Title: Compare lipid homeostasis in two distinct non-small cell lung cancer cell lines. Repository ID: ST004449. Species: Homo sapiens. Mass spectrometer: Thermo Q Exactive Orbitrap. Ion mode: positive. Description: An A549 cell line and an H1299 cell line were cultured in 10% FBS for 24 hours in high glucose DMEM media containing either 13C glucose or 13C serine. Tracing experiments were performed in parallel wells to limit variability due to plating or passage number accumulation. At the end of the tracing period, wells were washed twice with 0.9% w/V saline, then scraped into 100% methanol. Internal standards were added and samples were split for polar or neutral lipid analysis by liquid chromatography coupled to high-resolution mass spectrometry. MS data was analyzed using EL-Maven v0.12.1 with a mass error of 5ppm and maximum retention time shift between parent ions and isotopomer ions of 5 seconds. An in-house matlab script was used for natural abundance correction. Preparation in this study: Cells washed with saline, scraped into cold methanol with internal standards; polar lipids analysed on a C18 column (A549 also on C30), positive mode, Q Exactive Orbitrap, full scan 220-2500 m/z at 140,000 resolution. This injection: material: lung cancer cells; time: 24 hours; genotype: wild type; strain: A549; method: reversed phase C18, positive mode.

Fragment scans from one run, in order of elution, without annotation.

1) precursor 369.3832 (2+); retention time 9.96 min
57.0700:33 83.0853:43 86.0959:52 91.9909:70 95.0855:62 109.1012:44 126.0022:35 135.1163:55 147.1165:47 200.0816:34 324.3249:999 327.0776:45 369.3852:434

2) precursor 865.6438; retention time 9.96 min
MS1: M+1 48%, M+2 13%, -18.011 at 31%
61.0012:92 156.8833:104 224.2375:134 236.2368:999 254.2484:117 407.2515:99 474.2518:107 523.5253:145 697.9598:164 712.3016:115 748.2416:117

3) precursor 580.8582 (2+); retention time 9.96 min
88.7911:52 102.6586:81 103.3549:53 107.3420:65 117.3113:47 236.2366:999 237.2395:135 286.4177:60 314.0820:274 347.0932:183 365.1040:350 366.1064:68 501.0841:75 638.1903:87 656.1992:177 1034.0292:76

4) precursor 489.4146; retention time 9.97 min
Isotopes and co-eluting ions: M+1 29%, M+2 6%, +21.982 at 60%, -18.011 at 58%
120.8766:749 141.1470:879 167.8569:999 175.2118:806 312.7904:872 342.3260:748

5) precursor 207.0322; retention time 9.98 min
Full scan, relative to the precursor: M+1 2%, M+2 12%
60.0556:999 119.0862:482 137.0959:419 161.1326:466 184.0382:502 207.0324:670

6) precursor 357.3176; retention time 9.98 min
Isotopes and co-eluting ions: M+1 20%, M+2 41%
61.0105:50 75.0257:36 77.0051:144 79.0206:55 93.0364:34 95.0157:999 105.0366:50 117.0726:62 131.0881:36 135.0841:33 209.0783:43

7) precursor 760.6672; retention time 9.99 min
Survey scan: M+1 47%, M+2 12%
60.0557:999 91.9981:108 106.0197:98 122.8421:103 184.0731:156 279.0175:102 312.0638:105 358.3328:108 577.9008:120

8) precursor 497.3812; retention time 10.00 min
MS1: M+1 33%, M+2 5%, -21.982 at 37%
54.0473:197 143.0811:262 261.7746:252 267.2892:264 497.3766:999

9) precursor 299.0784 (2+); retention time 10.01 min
283.0497:83 285.0275:190 301.0587:999

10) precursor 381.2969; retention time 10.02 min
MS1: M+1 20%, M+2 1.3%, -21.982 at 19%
57.9889:97 64.0435:93 68.8932:134 69.0697:121 88.8856:170 103.8731:102 129.0473:150 199.8486:111 226.2743:129 328.1451:125 356.2447:113 381.2946:999

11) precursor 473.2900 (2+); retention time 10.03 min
53.2666:179 55.9404:134 58.2981:176 58.8498:176 59.0278:149 62.7857:156 93.0913:199 108.9418:183 132.4379:192 153.0396:329 155.9608:183 158.0103:179 169.0342:446 171.0143:298 171.0315:223 185.0296:549 187.0265:220 214.8045:224 220.0368:207 313.1637:395 377.8633:195 381.9644:207 414.2452:199 473.2900:999

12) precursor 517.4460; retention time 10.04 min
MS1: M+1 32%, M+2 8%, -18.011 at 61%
59.9489:890 75.9562:810 221.0475:999 472.9936:999

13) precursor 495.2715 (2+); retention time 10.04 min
55.0650:183 57.5513:166 58.3347:160 68.0909:156 71.4070:185 72.8826:160 76.3552:170 102.4845:168 102.5818:197 144.2644:204 152.6845:184 156.0625:199 192.7239:195 278.6865:204 495.2737:999

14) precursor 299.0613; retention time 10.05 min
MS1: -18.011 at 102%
56.9190:44 73.0467:125 91.0570:125 109.9854:47 123.8457:51 169.1138:49 227.0396:90 267.0171:86 268.9955:231 281.0506:71 283.0487:477 284.0296:59 285.0276:999 299.0611:347

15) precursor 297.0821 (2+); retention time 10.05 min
225.0422:31 266.9981:33 281.0501:110 283.0298:194 299.0609:999

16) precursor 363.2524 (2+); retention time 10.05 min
57.0700:999 149.0231:990

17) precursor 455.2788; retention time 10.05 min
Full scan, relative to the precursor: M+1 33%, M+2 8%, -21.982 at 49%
91.0540:57 135.0289:46 151.0237:188 153.0032:89 153.0394:463 155.0188:78 167.0187:402 169.0344:783 171.0137:286 185.0294:999 263.1270:31 295.1515:37 311.1480:93 313.1280:39 313.1639:513 329.1581:131

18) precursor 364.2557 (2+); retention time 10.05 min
57.0700:999 58.0733:180 60.5272:46 64.0421:49 83.4962:46 98.5054:52 100.1194:55 111.4793:65 130.6417:62 149.0231:883 150.0262:412

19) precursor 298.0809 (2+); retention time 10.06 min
282.0501:90 284.0301:202 300.0615:999

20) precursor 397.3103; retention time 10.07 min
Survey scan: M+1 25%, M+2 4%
52.9548:142 56.0192:155 91.9982:220 95.0853:208 191.0227:169 305.1729:195 397.3123:999

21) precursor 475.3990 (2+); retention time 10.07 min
62.3211:124 66.5388:136 72.3185:170 91.9981:174 155.0193:219 167.9198:163 171.0138:999 276.9567:158 345.5696:152 357.1106:189 435.9070:216

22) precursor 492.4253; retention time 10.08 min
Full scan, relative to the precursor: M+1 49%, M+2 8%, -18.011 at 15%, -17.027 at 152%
153.0028:209 155.0187:160 160.8042:42 171.0137:999 223.1169:149 239.1125:335 254.9602:45 362.0595:46 391.2193:50 391.3044:142 423.7855:48 426.8735:44 475.3991:401

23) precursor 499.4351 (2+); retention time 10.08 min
153.0031:189 155.0187:222 171.0136:999 223.1179:63 239.1129:138 391.3023:102 475.4000:107 484.6706:31

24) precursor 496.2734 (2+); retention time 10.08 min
51.3478:274 52.1892:294 52.6633:284 62.8132:379 63.3866:297 72.2306:307 78.6853:355 79.8692:342 103.0493:350 109.6989:343 124.4972:317 125.1720:301 133.1265:350 176.2262:298 257.3320:349 369.7490:398 379.6649:352 489.8885:432 496.2750:999

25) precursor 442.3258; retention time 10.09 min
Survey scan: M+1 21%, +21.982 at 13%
61.0550:39 69.8973:43 91.9928:51 104.9921:999 153.0028:56 155.0179:55 171.0140:166 172.0134:61 176.9021:43 224.9855:47 292.2523:46 360.3216:191 403.8565:51

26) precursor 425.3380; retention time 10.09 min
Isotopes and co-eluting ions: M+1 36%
167.8715:49 365.1046:164 425.3377:999

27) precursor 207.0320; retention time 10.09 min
60.0555:999 91.9915:899 103.0836:436 144.0003:522 189.1629:557 207.0308:608

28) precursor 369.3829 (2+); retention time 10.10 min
86.0964:33 95.0853:60 97.1007:37 324.3252:999 369.3827:443

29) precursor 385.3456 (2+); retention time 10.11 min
57.0700:236 67.0542:202 69.0699:165 71.0854:210 79.0540:215 81.0696:468 91.0541:232 93.0698:276 95.0852:353 97.1008:186 105.0695:363 107.0856:189 109.1010:245 119.0857:169 121.1009:207 131.0853:194 133.1008:301 135.1165:219 145.1010:328 149.1322:202 159.1163:474 161.1323:269 213.1633:210 241.1954:201 287.1233:196 324.3247:625 367.3353:999 385.3431:416

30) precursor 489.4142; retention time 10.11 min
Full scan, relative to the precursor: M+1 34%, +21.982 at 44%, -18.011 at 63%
57.0800:746 68.0446:774 104.1175:823 115.9982:771 439.9362:999

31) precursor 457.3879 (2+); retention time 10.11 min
137.0084:33 153.0030:186 155.0187:214 171.0136:999 187.0264:42 223.1174:32 239.1122:92 391.3032:34

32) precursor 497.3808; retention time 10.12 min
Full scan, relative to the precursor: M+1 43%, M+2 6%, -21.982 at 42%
70.8779:206 91.9976:253 93.9634:291 497.3792:999

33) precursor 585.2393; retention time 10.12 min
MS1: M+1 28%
57.0700:999 69.0693:661 71.0853:872 109.1007:822 138.9382:692 146.0045:701 317.8796:823 340.0029:785 354.3744:901 386.9302:727 428.3825:715 472.4664:725

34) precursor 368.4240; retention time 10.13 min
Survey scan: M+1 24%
50.9812:14 60.0809:16 65.0633:16 80.1135:20 80.9479:18 89.9042:15 105.0702:28 105.8920:17 277.7623:18 368.4242:999

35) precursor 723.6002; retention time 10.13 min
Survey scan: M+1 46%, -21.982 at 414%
64.9187:55 192.9604:75 196.0604:75 376.8393:71 406.8704:74 697.9598:82 723.5989:999

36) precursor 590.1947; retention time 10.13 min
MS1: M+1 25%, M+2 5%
63.8963:496 91.8954:412 97.8801:449 164.0943:432 246.9296:510 272.7214:506 297.0649:469 322.9257:634 356.1242:472 449.7249:513 590.1885:999

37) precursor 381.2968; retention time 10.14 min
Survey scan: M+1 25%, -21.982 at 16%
62.9116:862 83.0850:958 169.1230:999 260.1148:930

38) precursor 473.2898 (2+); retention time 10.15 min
53.8390:277 91.9918:383 96.6620:296 113.1223:343 125.5374:390 143.8993:342 149.4089:342 169.0341:447 171.0137:398 171.0302:531 185.0290:472 187.0272:529 279.1606:439 356.8658:385 400.0307:337 473.2893:999 483.7529:377 485.6055:357 498.7272:382

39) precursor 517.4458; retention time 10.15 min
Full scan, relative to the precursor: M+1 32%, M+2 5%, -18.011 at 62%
91.9914:524 171.0138:999 517.4472:557

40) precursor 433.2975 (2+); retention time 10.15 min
51.0934:69 71.0853:72 74.9993:101 87.0841:71 90.6556:71 91.4802:75 98.9839:768 104.9920:134 109.2787:66 156.4171:79 197.0113:264 198.9898:182 210.9478:76 213.0064:408 214.9857:392 220.1496:81 229.0004:999 230.9787:97 232.9970:93 267.0897:188 274.9550:85 281.1046:123 283.0854:138 290.6344:82 297.1004:94 344.6634:75 423.1194:88 433.2995:129

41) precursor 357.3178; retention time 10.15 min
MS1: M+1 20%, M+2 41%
61.0104:55 77.0051:152 79.0208:40 95.0157:999 105.0363:76 117.0732:31 123.0415:41 131.0886:49 209.0779:45

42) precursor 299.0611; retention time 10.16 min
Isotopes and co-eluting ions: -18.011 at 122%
62.9816:49 73.0467:84 75.0092:46 83.9006:46 91.0573:89 227.0403:81 237.2181:59 249.7721:50 268.9958:169 283.0480:427 285.0269:999 299.0612:324

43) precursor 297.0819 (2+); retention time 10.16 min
266.9981:32 281.0501:105 283.0296:178 299.0608:999

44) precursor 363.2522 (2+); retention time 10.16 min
57.0700:902 149.0231:999

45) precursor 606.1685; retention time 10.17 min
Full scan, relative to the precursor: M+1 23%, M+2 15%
63.0216:747 72.0042:744 113.0603:896 233.1249:889 433.6785:977 458.9348:999

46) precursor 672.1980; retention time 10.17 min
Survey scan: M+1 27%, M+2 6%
82.1118:52 104.9921:999 195.7767:61 293.3168:63 483.3841:68 579.1924:68

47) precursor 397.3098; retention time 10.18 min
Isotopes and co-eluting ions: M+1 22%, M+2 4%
124.8707:198 236.0180:184 356.4380:196 379.3131:304 397.3088:999

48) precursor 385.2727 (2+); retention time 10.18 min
55.0544:176 57.0336:183 67.0542:930 69.0699:259 79.0540:531 81.0699:694 83.0855:244 91.0539:679 93.0697:684 95.0853:477 105.0696:471 107.0850:350 109.1008:166 117.0703:318 119.0854:329 121.1011:157 123.0408:186 131.0849:339 133.1008:243 135.1171:260 145.1008:286 159.1168:349 161.1321:169 173.1320:200 324.3257:999 329.2892:155 367.3348:452 385.2761:177

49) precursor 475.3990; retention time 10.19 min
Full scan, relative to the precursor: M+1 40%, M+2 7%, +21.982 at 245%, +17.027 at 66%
114.8527:105 122.9727:111 153.0039:153 171.0138:999 239.1132:174 355.3148:140

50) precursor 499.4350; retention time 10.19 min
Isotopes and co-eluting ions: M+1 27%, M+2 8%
153.0030:195 155.0187:213 171.0137:999 221.1023:30 223.1171:71 239.1123:143 391.3047:108 475.3974:69

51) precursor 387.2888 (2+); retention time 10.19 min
53.4211:150 55.0545:278 67.0542:869 69.0697:301 79.0540:588 81.0697:999 89.1033:195 91.0539:822 93.0066:150 93.0697:728 95.0856:400 104.9919:372 105.0701:418 107.0851:302 116.9916:165 119.0854:521 121.1013:174 131.0852:243 133.1003:202 139.1443:171 145.1011:190 180.1372:158 215.2579:198 255.1197:177 356.0171:185 387.2861:509 396.2697:174 412.5255:211
